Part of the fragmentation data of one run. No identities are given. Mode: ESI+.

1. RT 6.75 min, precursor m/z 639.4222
> 221.159		100
> 549.362		96
> 343.236		65
> 335.129		62
> 172.078		59
> 519.167		58
> 143.082		55
> 315.198		55
> 119.086		54
> 173.132		54
> 213.162		53
> 185.133		52
> 200.149		52
> 203.139		52
> 235.172		52
> 610.798		52
> 159.112		51
> 177.090		51
> 310.113		50
> 335.201		50
> 359.232		50
> 372.158		50
> 636.307		50
> 165.091		49
> 327.243		49
> 359.885		49
> 538.125		49
> 223.114		48
> 263.188		48
> 371.165		48
> 303.206		47
> 313.099		47
> 325.216		47
> 550.360		47
> 163.141		46
> 287.204		45

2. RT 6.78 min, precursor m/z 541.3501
> 205.115		100
> 396.084		34
> 223.206		33
> 122.875		32
> 246.948		30
> 317.153		30
> 158.077		29
> 206.124		28
> 242.145		28
> 106.951		27
> 539.242		27
> 159.077		26
> 417.375		25
> 214.914		24
> 366.831		24
> 454.134		24
> 256.894		23
> 273.071		23
> 288.923		23
> 360.894		23
> 423.258		23
> 213.101		22
> 357.311		22
> 493.142		22
> 162.935		22
> 257.146		22
> 524.350		20
> 345.215		19
> 508.180		19
> 435.195		18
> 267.978		18
> 350.113		18
> 461.283		18
> 145.067		17
> 470.268		16
> 312.058		16

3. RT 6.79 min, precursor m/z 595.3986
> 356.807		100
> 318.126		87
> 113.062		80
> 357.033		79
> 472.913		77
> 186.044		76
> 295.879		75
> 302.163		75
> 361.283		70
> 351.149		68
> 389.143		68
> 395.217		68
> 325.295		66
> 173.074		65
> 337.128		65
> 158.956		63
> 366.266		60
> 537.302		60
> 249.189		58
> 344.199		58
> 336.167		57
> 593.419		57
> 381.268		53
> 184.078		52
> 534.290		52
> 312.047		49
> 367.132		48
> 417.708		48
> 380.911		47
> 268.934		46
> 488.143		46
> 533.210		46
> 592.406		46
> 194.937		43
> 233.156		43
> 340.906		43

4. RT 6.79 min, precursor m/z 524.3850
> 184.068		100
> 152.052		46
> 104.108		35
> 158.064		22
> 117.066		21
> 522.408		21
> 477.199		20
> 97.098		18
> 111.081		18
> 106.055		18
> 389.250		18
> 334.232		18
> 355.117		18
> 251.055		18
> 521.328		17
> 206.126		16
> 421.267		16
> 172.084		16
> 176.059		16
> 431.144		16
> 159.084		15
> 276.152		15
> 179.101		15
> 272.910		15
> 388.261		15
> 457.205		15
> 205.128		14
> 487.334		14
> 312.906		14
> 301.247		13
> 137.127		13
> 186.076		13
> 506.347		13
> 246.916		13
> 272.312		12
> 341.298		12

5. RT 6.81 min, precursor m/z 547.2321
> 359.177		100
> 205.119		64
> 325.086		59
> 488.274		51
> 281.099		42
> 144.926		39
> 283.121		39
> 320.211		39
> 184.073		38
> 245.121		38
> 371.175		37
> 545.321		37
> 362.905		37
> 489.160		37
> 380.151		36
> 459.340		33
> 104.109		33
> 133.084		33
> 320.878		32
> 328.072		31
> 487.264		31
> 342.201		31
> 444.214		30
> 487.212		30
> 174.949		29
> 336.186		29
> 320.924		29
> 332.180		29
> 343.107		29
> 347.156		29
> 305.042		28
> 345.197		28
> 267.155		28
> 332.257		28
> 417.928		28
> 452.198		28

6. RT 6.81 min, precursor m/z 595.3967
> 317.124		100
> 407.228		100
> 301.141		95
> 285.147		93
> 245.137		92
> 513.344		92
> 579.395		92
> 123.043		88
> 161.094		88
> 380.283		88
> 122.105		86
> 447.193		86
> 119.082		81
> 200.958		81
> 256.251		81
> 302.150		81
> 566.879		81
> 104.107		80
> 342.908		80
> 459.229		80
> 513.195		80
> 548.195		80
> 123.076		76
> 317.202		75
> 318.195		75
> 551.153		75
> 365.130		73
> 408.225		73
> 411.234		71
> 514.368		71
> 590.809		69
> 179.104		68
> 397.182		68
> 108.967		66
> 295.155		66
> 585.105		66

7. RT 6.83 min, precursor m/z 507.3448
> 505.343		100
> 243.135		82
> 158.959		73
> 104.109		71
> 201.104		68
> 371.159		68
> 290.866		66
> 192.103		65
> 444.219		65
> 362.848		63
> 172.121		62
> 450.220		61
> 115.081		60
> 288.914		59
> 303.217		59
> 384.030		59
> 184.074		57
> 301.801		56
> 483.175		56
> 150.928		54
> 168.072		54
> 217.018		54
> 278.200		54
> 422.216		54
> 195.016		52
> 319.226		51
> 359.792		51
> 421.199		51
> 423.321		51
> 422.805		46
> 315.928		45
> 378.237		45
> 505.265		44
> 499.448		41
> 449.372		39
> 505.310		39

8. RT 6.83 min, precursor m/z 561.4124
> 262.924		100
> 242.933		87
> 283.112		81
> 303.089		80
> 310.191		79
> 337.677		79
> 489.059		77
> 418.817		76
> 272.895		75
> 427.245		73
> 239.093		68
> 274.914		68
> 203.040		67
> 350.897		67
> 459.217		67
> 353.305		65
> 521.239		65
> 203.100		64
> 299.906		64
> 291.141		63
> 479.281		63
> 458.859		61
> 298.123		60
> 466.845		60
> 359.188		56
> 373.056		56
> 256.165		55
> 369.900		53
> 373.176		53
> 199.075		52
> 371.168		52
> 500.155		52
> 249.155		51
> 399.888		51
> 288.918		48
> 337.169		48

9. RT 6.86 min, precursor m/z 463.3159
> 177.030		100
> 166.001		97
> 119.084		94
> 156.069		91
> 275.898		86
> 212.027		83
> 294.315		82
> 385.138		82
> 422.199		82
> 428.232		82
> 186.086		80
> 190.924		77
> 199.096		77
> 223.070		75
> 183.124		74
> 189.050		74
> 377.188		74
> 391.294		74
> 175.956		72
> 267.122		72
> 209.076		71
> 317.911		69
> 397.162		69
> 395.194		68
> 425.292		66
> 461.301		66
> 344.875		63
> 321.877		58
> 350.259		58
> 381.293		58
> 337.198		57
> 375.239		57
> 461.334		57
> 145.101		55
> 341.138		54
> 357.142		52

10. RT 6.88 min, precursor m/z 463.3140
> 294.315		100
> 312.325		51
> 392.300		49
> 285.013		41
> 275.138		36
> 142.034		36
> 461.335		35
> 175.957		34
> 194.935		31
> 296.929		30
> 426.279		30
> 337.162		29
> 393.211		29
> 149.098		28
> 397.230		28
> 448.331		28
> 227.011		27
> 155.005		27
> 325.303		26
> 455.272		26
> 417.299		26
> 129.984		25
> 262.923		25
> 274.927		25
> 295.158		24
> 139.113		23
> 331.191		23
> 226.268		22
> 405.295		22
> 284.204		21
> 295.316		21
> 309.172		21
> 343.133		21
> 190.880		20
> 443.313		20
> 309.120		18

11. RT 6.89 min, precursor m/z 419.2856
> 419.279		100
> 394.198		15
> 199.089		13
> 142.060		13
> 292.191		12
> 344.964		12
> 171.060		12
> 165.105		12
> 312.865		12
> 161.018		12
> 172.131		12
> 135.116		11
> 220.929		11
> 259.934		10
> 307.156		10
> 330.250		10
> 188.917		10
> 293.141		10
> 349.176		10
> 360.226		10
> 300.917		9
> 335.275		9
> 226.013		8
> 123.079		8
> 285.111		8
> 359.260		7
> 192.951		6
> 417.287		6
> 352.330		5
> 303.155		5

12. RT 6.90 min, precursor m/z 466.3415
> 294.312		100
> 295.314		55
> 155.007		44
> 312.327		32
> 463.299		24
> 135.054		19
> 194.996		18
> 464.309		18
> 185.103		18
> 283.717		17
> 178.082		16
> 313.323		16
> 392.303		16
> 426.282		16
> 113.098		15
> 335.176		14
> 204.133		14
> 357.134		14
> 425.251		13
> 393.332		13
> 194.943		12
> 384.212		12
> 392.251		12
> 265.113		12
> 428.751		11
> 156.009		11
> 440.192		11
> 262.923		11
> 206.992		10
> 268.294		10
> 286.908		10
> 297.700		10
> 286.874		9
> 297.343		9
> 317.826		9
> 324.883		9

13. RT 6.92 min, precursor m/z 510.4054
> 104.107		100
> 184.072		80
> 124.997		19
> 105.112		11
> 438.115		9
> 155.009		9
> 492.383		9
> 508.330		9
> 186.077		8
> 184.103		8
> 199.041		8
> 338.313		8
> 194.991		7
> 422.801		7
> 467.278		7
> 187.145		7
> 481.286		7
> 236.928		7
> 507.324		7
> 508.366		7
> 341.803		6
> 359.210		6
> 388.857		6
> 177.040		6
> 181.027		6
> 365.058		6
> 167.976		6
> 247.123		6
> 365.191		6
> 455.306		6
> 107.970		6
> 226.945		6
> 320.115		6
> 53.000		6
> 331.180		6
> 371.884		6

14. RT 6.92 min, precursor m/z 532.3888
> 473.302		100
> 104.107		48
> 474.305		25
> 475.300		19
> 329.068		14
> 262.920		13
> 288.917		12
> 496.334		12
> 253.148		11
> 447.269		11
> 105.111		11
> 513.321		11
> 137.097		10
> 158.966		10
> 190.927		10
> 269.035		9
> 271.064		9
> 284.892		9
> 469.302		8
> 97.029		8
> 463.004		8
> 489.292		8
> 237.026		8
> 328.917		8
> 473.390		8
> 499.674		8
> 159.115		7
> 512.325		7
> 434.200		7
> 477.330		7
> 529.408		7
> 396.302		6
> 341.307		5
> 419.166		5
> 519.300		5
> 529.330		5

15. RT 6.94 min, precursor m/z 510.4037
> 104.107		100
> 184.071		38
> 507.331		11
> 291.114		9
> 105.107		9
> 208.944		8
> 478.297		8
> 492.403		8
> 232.923		8
> 185.977		8
> 433.302		7
> 209.010		7
> 220.938		7
> 237.108		7
> 438.116		7
> 105.121		7
> 508.354		6
> 125.002		6
> 492.256		6
> 357.328		6
> 250.190		6
> 308.190		5
> 236.151		5
> 423.203		5
> 320.226		5
> 401.227		5
> 437.196		5
> 90.974		5
> 384.249		5
> 259.120		5
> 303.190		5
> 121.115		5
> 207.127		5
> 420.305		5
> 486.221		5
> 209.080		4

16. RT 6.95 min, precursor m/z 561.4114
> 415.314		100
> 262.915		89
> 216.942		77
> 485.278		77
> 475.286		75
> 501.114		73
> 395.183		69
> 439.250		69
> 142.932		66
> 231.044		64
> 304.901		63
> 518.209		60
> 527.163		60
> 220.922		59
> 281.070		58
> 449.297		58
> 207.096		56
> 409.168		56
> 434.247		55
> 499.315		55
> 551.412		55
> 152.068		53
> 507.303		53
> 527.332		52
> 291.118		51
> 533.249		51
> 314.864		49
> 453.262		49
> 288.922		48
> 310.090		48
> 309.064		47
> 312.038		44
> 309.162		42
> 519.002		42
> 539.162		42
> 471.272		37

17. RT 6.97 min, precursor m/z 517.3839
> 158.965		100
> 239.047		93
> 217.082		91
> 450.799		90
> 104.107		88
> 111.044		85
> 341.193		84
> 294.871		82
> 174.069		81
> 237.143		81
> 325.192		75
> 382.273		75
> 396.239		75
> 215.108		74
> 335.143		72
> 198.116		62
> 292.896		60
> 423.083		60
> 515.336		60
> 367.011		59
> 149.027		57
> 361.242		57
> 319.123		54
> 501.251		54
> 475.345		51
> 271.204		50
> 243.946		49
> 187.143		47
> 512.177		47
> 451.306		44
> 496.374		43
> 511.016		41
> 514.883		38
> 332.856		37
> 173.077		35
> 419.786		35

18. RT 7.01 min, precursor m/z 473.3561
> 187.110		100
> 336.894		93
> 470.229		88
> 410.874		86
> 355.219		85
> 209.050		83
> 185.068		79
> 200.952		79
> 147.107		78
> 214.929		78
> 173.088		76
> 471.300		76
> 191.105		74
> 361.162		71
> 109.102		68
> 249.167		67
> 471.274		67
> 184.908		65
> 262.004		61
> 407.284		61
> 306.932		60
> 353.174		58
> 417.298		57
> 426.207		56
> 459.267		56
> 121.097		54
> 345.130		53
> 366.279		49
> 427.153		46
> 364.859		42
> 268.878		36
> 407.035		35

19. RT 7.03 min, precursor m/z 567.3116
> 479.248		100
> 226.947		64
> 262.924		60
> 282.201		56
> 299.906		56
> 303.182		55
> 547.311		55
> 565.248		55
> 210.188		54
> 449.262		54
> 229.075		52
> 538.251		52
> 158.958		51
> 177.109		51
> 476.240		51
> 477.282		50
> 445.255		49
> 527.537		49
> 551.219		48
> 564.409		48
> 313.925		47
> 421.251		46
> 159.967		45
> 309.140		43
> 435.254		43
> 532.995		43
> 300.882		41
> 565.710		41
> 184.068		40
> 252.164		40
> 383.090		40
> 531.173		40
> 389.164		39
> 553.277		39
> 526.249		38
> 397.182		37

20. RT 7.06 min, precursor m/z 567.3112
> 226.948		100
> 494.273		66
> 321.234		40
> 422.227		40
> 293.086		38
> 227.124		38
> 383.343		37
> 158.958		36
> 565.359		36
> 528.176		35
> 337.274		34
> 549.285		34
> 536.270		33
> 421.238		31
> 226.971		30
> 420.238		30
> 363.132		29
> 564.407		29
> 184.073		28
> 263.123		28
> 229.075		27
> 286.978		27
> 337.197		27
> 407.858		27
> 393.284		26
> 402.219		26
> 483.314		26
> 200.938		25
> 225.131		25
> 256.917		25
> 565.399		25
> 509.800		24
> 565.505		24
> 414.177		24
> 449.265		24
> 565.254		24

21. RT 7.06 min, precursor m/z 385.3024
> 224.937		100
> 233.123		100
> 139.110		86
> 324.326		80
> 338.382		80
> 278.017		70
> 233.068		67
> 178.936		66
> 213.037		66
> 216.935		64
> 383.272		53
> 273.167		47

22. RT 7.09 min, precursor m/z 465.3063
> 194.929		100
> 449.273		91
> 449.307		77
> 161.129		74
> 349.283		74
> 123.036		71
> 154.999		69
> 165.043		65
> 440.233		64
> 234.093		61
> 333.185		58
> 411.209		58
> 447.268		56
> 416.143		53
> 351.246		52
> 399.155		52
> 376.874		51
> 447.297		49
> 461.317		49
> 463.345		48
> 329.143		47
> 357.232		47
> 403.325		47
> 463.234		47
> 330.806		40
> 445.254		39
> 375.041		36
> 409.250		36
> 266.976		32
> 391.136		25
> 417.033		22

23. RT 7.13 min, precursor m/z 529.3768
> 497.330		100
> 498.337		57
> 499.350		56
> 417.269		26
> 263.210		22
> 246.988		20
> 296.171		20
> 342.911		20
> 493.969		19
> 385.258		19
> 268.983		18
> 220.098		17
> 337.219		17
> 386.271		17
> 500.358		17
> 107.970		17
> 221.100		17
> 324.882		17
> 262.207		16
> 413.226		16
> 334.917		16
> 383.319		15
> 495.183		15
> 220.122		15
> 514.268		15
> 413.829		15
> 467.321		15
> 527.403		15
> 429.880		14
> 465.284		14
> 217.097		14
> 398.897		14
> 399.230		14
> 473.233		14
> 129.988		13
> 159.006		13

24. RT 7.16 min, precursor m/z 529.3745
> 311.254		100
> 497.335		92
> 498.342		89
> 220.089		85
> 492.325		82
> 171.114		78
> 489.159		76
> 200.946		74
> 173.075		70
> 184.946		68
> 358.942		63
> 446.124		63
> 379.158		61
> 385.196		58
> 220.207		57
> 370.243		55
> 438.144		55
> 468.324		54
> 346.166		53
> 324.883		51
> 397.237		50
> 324.908		49
> 500.399		46
> 512.361		46
> 500.350		43
> 475.201		42
> 386.091		41
> 393.746		39
> 400.202		38
> 321.177		36
> 385.169		34
> 511.217		28
> 393.245		25
> 522.588		25

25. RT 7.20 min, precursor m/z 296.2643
> 142.084		100
> 121.098		25
> 107.047		16
> 195.175		16
> 243.100		16
> 123.080		14
> 143.086		13
> 153.091		13
> 254.257		13
> 149.012		12
> 90.977		10
> 215.919		10
> 110.100		9
> 163.149		9
> 120.939		9
> 205.155		8
> 199.072		8
> 253.141		8
> 232.925		8
> 253.296		6

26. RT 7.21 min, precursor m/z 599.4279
> 503.243		100
> 597.259		92
> 504.263		88
> 167.105		79
> 226.949		78
> 319.200		77
> 450.844		76
> 597.329		75
> 393.651		71
> 521.261		71
> 235.148		66
> 222.131		65
> 231.122		65
> 233.155		65
> 398.901		65
> 239.104		64
> 287.174		64
> 159.079		63
> 368.197		63
> 301.227		61
> 158.965		60
> 109.101		59
> 135.077		57
> 267.128		57
> 305.205		55
> 372.202		55
> 553.283		55
> 190.132		54
> 522.260		54
> 593.801		53
> 295.157		52
> 303.216		51
> 502.257		51
> 191.141		49
> 375.145		49
> 313.212		48

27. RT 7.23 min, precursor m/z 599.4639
> 521.252		100
> 555.282		99
> 401.222		75
> 147.116		71
> 566.286		70
> 259.953		66
> 581.270		64
> 269.940		58
> 329.227		57
> 158.966		55
> 263.182		55
> 361.159		55
> 251.141		54
> 539.294		54
> 145.100		52
> 561.240		51
> 428.887		50
> 211.110		48
> 307.180		48
> 183.121		47
> 197.128		47
> 226.950		47
> 553.267		47
> 293.168		46
> 323.274		46
> 373.248		46
> 463.976		46
> 496.831		46
> 284.952		45
> 289.157		45
> 308.158		45
> 330.915		45
> 502.409		45
> 504.244		45
> 579.151		45
> 354.263		44

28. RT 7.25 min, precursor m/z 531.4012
> 494.874		100
> 434.832		99
> 371.213		88
> 300.127		87
> 130.971		85
> 175.137		84
> 220.983		82
> 220.937		81
> 308.858		79
> 264.919		76
> 487.336		75
> 130.989		74
> 462.243		74
> 485.655		74
> 189.089		72
> 413.155		72
> 156.988		68
> 309.183		68
> 313.122		66
> 293.220		65
> 473.340		63
> 330.906		62
> 459.299		62
> 469.321		62
> 366.707		59
> 157.096		57
> 307.209		57
> 274.914		56
> 486.089		54
> 501.279		54
> 455.320		50
> 465.303		50
> 432.287		47
> 443.151		46
> 447.750		46
> 465.827		46

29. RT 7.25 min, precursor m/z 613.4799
> 312.918		100
> 226.951		94
> 189.122		91
> 277.140		89
> 128.954		88
> 462.859		88
> 104.105		86
> 486.862		83
> 239.130		81
> 340.893		81
> 236.920		80
> 324.888		80
> 119.087		78
> 159.080		75
> 544.903		75
> 251.145		73
> 452.835		72
> 476.150		72
> 133.107		69
> 259.130		69
> 267.104		69
> 488.334		69
> 205.113		67
> 239.056		67
> 306.191		67
> 427.246		67
> 337.904		66
> 491.228		66
> 547.270		66
> 220.929		64
> 534.224		64
> 594.246		64
> 187.149		62
> 546.405		62
> 547.205		61
> 157.088		59

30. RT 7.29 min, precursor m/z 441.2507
> 224.916		100
> 336.124		100
> 298.250		97
> 184.057		95
> 111.086		94
> 301.144		82
> 121.101		80
> 220.928		80
> 124.949		75
> 189.006		75
> 189.154		74
> 277.122		72
> 331.118		71
> 185.054		66
> 327.233		66
> 316.143		62
> 158.969		60
> 205.044		58
> 224.081		57
> 311.250		54
> 383.249		54
> 435.872		40
> 439.132		31

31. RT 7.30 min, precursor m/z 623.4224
> 605.394		100
> 621.250		98
> 235.127		88
> 621.231		76
> 425.270		57
> 485.276		52
> 285.144		52
> 531.319		46
> 178.088		45
> 221.118		43
> 595.394		43
> 331.256		42
> 517.224		41
> 573.215		41
> 336.229		41
> 334.236		40
> 484.877		40
> 501.869		40
> 324.904		39
> 220.054		38
> 312.169		38
> 469.272		38
> 531.351		38
> 216.921		37
> 295.165		37
> 435.177		37
> 385.161		36
> 574.220		36
> 616.795		36
> 513.312		36
> 595.860		36
> 620.904		36
> 281.075		35
> 243.051		34
> 435.249		34
> 605.242		34

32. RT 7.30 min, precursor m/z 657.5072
> 314.192		100
> 279.157		97
> 274.000		95
> 269.110		92
> 373.213		87
> 408.052		87
> 499.416		87
> 506.212		87
> 566.239		81
> 246.913		80
> 345.208		80
> 289.144		77
> 386.870		75
> 400.210		73
> 254.143		72
> 509.343		72
> 578.322		72
> 481.412		70
> 639.257		70
> 184.900		67
> 297.896		67
> 561.376		66
> 599.392		64
> 654.498		64
> 262.904		62
> 400.142		62
> 460.240		61
> 615.160		61
> 650.792		61
> 128.033		59
> 425.292		59
> 655.435		59
> 503.310		58
> 573.722		58
> 599.339		56
> 554.236		55

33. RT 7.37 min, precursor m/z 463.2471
> 343.192		100
> 361.199		38
> 344.196		36
> 160.117		19
> 104.111		18
> 362.210		18
> 150.120		18
> 445.329		18
> 388.813		17
> 211.054		16
> 460.453		16
> 327.214		15
> 345.196		15
> 423.233		15
> 166.031		15
> 258.920		14
> 343.047		14
> 292.929		14
> 433.283		14
> 220.931		13
> 406.284		13
> 461.278		13
> 361.268		12
> 369.160		12
> 64.039		11
> 162.935		11
> 201.050		11
> 267.158		11
> 321.169		11
> 405.338		11
> 134.098		11
> 363.192		11
> 130.998		10
> 461.128		9
> 392.274		9
> 461.363		9

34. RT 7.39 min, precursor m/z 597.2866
> 553.277		100
> 554.282		41
> 555.286		13
> 579.256		11
> 504.257		11
> 580.257		10
> 565.233		8
> 521.259		7
> 166.912		7
> 211.141		6
> 383.167		6
> 298.184		6
> 538.272		6
> 319.232		6
> 475.300		6
> 159.084		6
> 263.911		6
> 508.291		6
> 412.178		6
> 537.247		6
> 522.253		6
> 164.917		6
> 291.911		6
> 595.435		6
> 480.253		6
> 259.936		5
> 566.235		5
> 187.153		5
> 263.152		5
> 425.180		5
> 311.200		5
> 523.324		5
> 318.919		5
> 426.236		5
> 536.403		5
> 492.227		5

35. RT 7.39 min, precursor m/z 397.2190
> 355.195		100
> 356.200		38
> 357.192		28
> 319.216		26
> 320.225		8
> 324.168		7
> 358.195		6
> 127.114		6
> 109.097		5
> 249.154		5
> 285.173		5
> 123.012		5
> 359.190		5
> 231.775		5
> 326.113		5
> 326.160		5
> 324.143		4
> 248.172		4
> 287.120		4
> 94.066		4
> 351.261		4

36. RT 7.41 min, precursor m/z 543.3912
> 511.355		100
> 513.364		53
> 234.104		30
> 512.355		29
> 514.361		25
> 291.130		22
> 328.999		20
> 481.335		19
> 200.949		19
> 481.395		19
> 418.514		19
> 244.132		18
> 343.225		17
> 399.318		16
> 109.098		16
> 369.198		16
> 122.056		16
> 275.133		15
> 135.021		15
> 294.864		15
> 416.276		15
> 511.460		15
> 234.130		14
> 334.920		14
> 223.102		14
> 295.192		14
> 327.197		14
> 540.301		14
> 158.965		14
> 477.325		14
> 541.376		14
> 306.190		14
> 494.247		14
> 384.259		13
> 205.126		13
> 269.031		13

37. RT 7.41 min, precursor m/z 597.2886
> 553.279		100
> 554.285		38
> 579.262		27
> 173.093		24
> 521.249		23
> 521.665		23
> 97.104		21
> 363.185		20
> 556.285		20
> 311.254		19
> 288.234		19
> 523.325		18
> 226.949		18
> 236.022		17
> 317.223		17
> 555.263		17
> 522.259		17
> 535.298		17
> 164.915		17
> 483.335		17
> 132.978		16
> 453.193		16
> 199.109		16
> 295.130		16
> 491.318		16
> 504.253		16
> 255.941		16
> 401.253		16
> 289.157		15
> 328.223		15
> 195.113		14
> 359.274		14
> 551.255		14
> 580.262		14
> 257.127		14
> 557.450		14

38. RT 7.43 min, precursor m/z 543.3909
> 511.351		100
> 513.369		40
> 234.107		24
> 512.352		17
> 514.358		16
> 511.281		15
> 226.952		12
> 416.289		12
> 454.325		11
> 148.080		11
> 263.091		11
> 274.915		11
> 512.401		11
> 243.191		11
> 306.166		11
> 275.128		10
> 474.343		10
> 282.994		10
> 329.184		10
> 231.111		9
> 362.204		9
> 204.093		9
> 243.107		9
> 428.871		9
> 478.156		9
> 235.127		9
> 513.502		9
> 541.230		9
> 317.904		9
> 307.149		9
> 491.169		9
> 514.251		9
> 201.949		8
> 184.081		8
> 292.249		8
> 328.184		8

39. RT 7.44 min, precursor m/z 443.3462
> 193.119		100
> 161.134		88
> 199.041		86
> 386.181		83
> 277.185		81
> 353.219		78
> 173.012		76
> 369.229		76
> 123.120		75
> 409.215		75
> 242.887		73
> 383.152		69
> 311.187		68
> 194.161		64
> 392.149		64
> 172.957		63
> 339.207		63
> 411.836		63
> 440.430		56

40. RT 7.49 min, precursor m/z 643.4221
> 341.177		100
> 342.178		46
> 189.045		12
> 347.197		11
> 304.910		11
> 625.417		10
> 238.158		10
> 231.077		10
> 547.138		10
> 640.421		10
> 105.111		9
> 374.900		9
> 341.237		9
> 235.100		8
> 289.181		8
> 329.137		8
> 359.177		8
> 404.070		8
> 129.067		8
> 332.213		8
> 541.335		8
> 226.951		8
> 513.132		8
> 360.192		7
> 369.230		7
> 577.189		7
> 622.373		7
> 263.169		7
> 348.243		7
> 549.156		7
> 288.935		6
> 305.915		6
> 311.219		6
> 626.407		6
> 357.218		6
> 641.308		6

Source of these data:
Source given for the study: Scleractinia
MS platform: maXis
Preparation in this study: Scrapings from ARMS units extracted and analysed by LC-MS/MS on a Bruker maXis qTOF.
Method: maXis qTOF LC-MS
Setting: coral reef with pH gradient, Papua New Guinea
Material: ARMS unit scrapings
Data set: Papua New Guinea pH gradient ARMS
Keywords: marine, coral, ARMS
